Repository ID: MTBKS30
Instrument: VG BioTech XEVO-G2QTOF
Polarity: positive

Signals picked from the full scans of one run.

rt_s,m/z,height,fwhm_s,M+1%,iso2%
180,179.032,2.9e2,6,-,-
180,309.095,2.5e2,5,-,-
180,517.126,3.6e2,7,-,-
180,323.121,2.2e2,2,-,-
180,209.039,2.0e2,5,-,-
180,225.146,1.8e2,2,-,-
180,614.180,2.6e2,3,-,-
181,711.211,2.5e2,3,-,-
181,705.170,2.5e2,2,-,-
181,147.045,2.1e2,2,-,-
181,535.138,2.6e2,5,-,-
181,169.977,2.2e2,2,-,-
181,141.958,2.0e2,12,-,-
181,304.122,1.5e2,2,-,-
182,279.135,1.1e2,2,-,-
182,365.137,3.3e2,3,-,-
182,144.079,1.3e2,3,-,-
182,130.159,3.5e2,5,-,-
182,762.109,3.3e2,11,-,-
182,347.131,2.4e2,4,-,-
182,639.821,1.6e2,3,-,-
183,639.329,2.2e2,10,-,-
183,338.090,1.7e2,8,-,-
184,515.107,3.9e2,7,-,-
184,499.115,3.0e2,6,-,-
184,737.145,2.7e2,7,58,-
184,191.141,2.1e2,6,-,-
184,270.003,2.1e2,8,-,-
184,601.094,1.4e2,7,-,-
185,736.667,4.1e2,8,81,-
185,708.192,3.9e2,8,-,-
185,913.193,3.8e2,6,-,-
185,728.666,3.5e2,8,-,-
185,135.044,3.3e2,7,-,-
185,731.174,2.2e2,7,-,-
185,518.141,1.7e2,8,-,-
185,543.121,1.7e2,8,-,-
185,193.069,1.3e2,12,-,-
187,728.176,4.3e2,6,80,-
187,1116.180,3.8e2,6,-,-
187,1090.248,2.0e2,7,-,-
187,551.619,1.9e2,5,-,-
187,523.731,1.8e2,6,-,-
187,551.639,1.3e2,6,-,-
188,394.057,4.4e2,8,-,-
188,374.075,3.0e2,6,-,-
188,763.101,2.7e2,3,-,-
188,171.100,2.3e2,8,-,-
188,601.072,2.2e2,7,-,-
188,597.188,2.2e2,8,-,-
188,163.011,2.0e2,7,-,-
188,454.014,1.9e2,11,-,-
188,461.223,1.9e2,10,-,-
189,1063.293,2.2e2,10,-,-
189,270.008,2.0e2,11,-,-
189,288.019,1.9e2,7,-,-
189,691.197,1.8e2,5,-,-
189,129.053,1.1e2,4,-,-
190,594.248,4.2e2,7,-,-
190,693.199,4.1e2,5,29,-
190,217.150,2.4e2,5,-,-
190,747.144,2.2e2,9,-,-
190,450.043,1.1e2,4,-,-
191,325.067,3.6e2,5,-,-
191,337.086,1.7e2,4,-,-
192,675.187,2.9e2,4,-,-
192,343.076,1.9e2,2,-,-
192,484.202,1.8e2,5,-,-
192,443.222,4.1e2,7,-,-
192,641.163,3.4e2,4,-,-
192,130.966,3.1e2,5,-,-
192,183.104,1.2e2,8,-,-
193,229.156,1.9e2,5,-,-
193,186.955,1.9e2,7,-,-
193,707.168,1.8e2,5,-,-
193,747.154,1.2e2,5,-,-
193,129.091,1.2e2,2,-,-
193,440.153,4.1e2,4,-,-
193,238.055,2.6e2,4,-,-
193,127.076,2.2e2,11,-,-
193,705.175,1.6e2,6,-,-
193,113.096,1.4e2,6,-,-
193,148.061,1.3e2,5,-,-
193,209.114,1.2e2,6,-,-
194,127.072,1.3e2,15,-,-
194,113.961,1.1e2,9,-,-
195,387.204,3.9e2,4,-,-
195,111.021,2.3e2,11,-,-
195,693.213,2.0e2,6,-,-
195,202.953,1.6e2,6,-,-
195,484.208,1.2e2,5,-,-
196,225.143,2.0e2,5,-,-
197,710.200,4.1e2,4,-,-
197,449.214,3.9e2,3,-,-
197,147.116,2.6e2,6,-,-
197,127.038,1.5e2,5,-,-
197,163.060,1.2e2,4,-,-
197,155.105,1.1e2,7,-,-
197,679.228,2.7e2,4,-,-
197,517.145,2.0e2,8,-,-
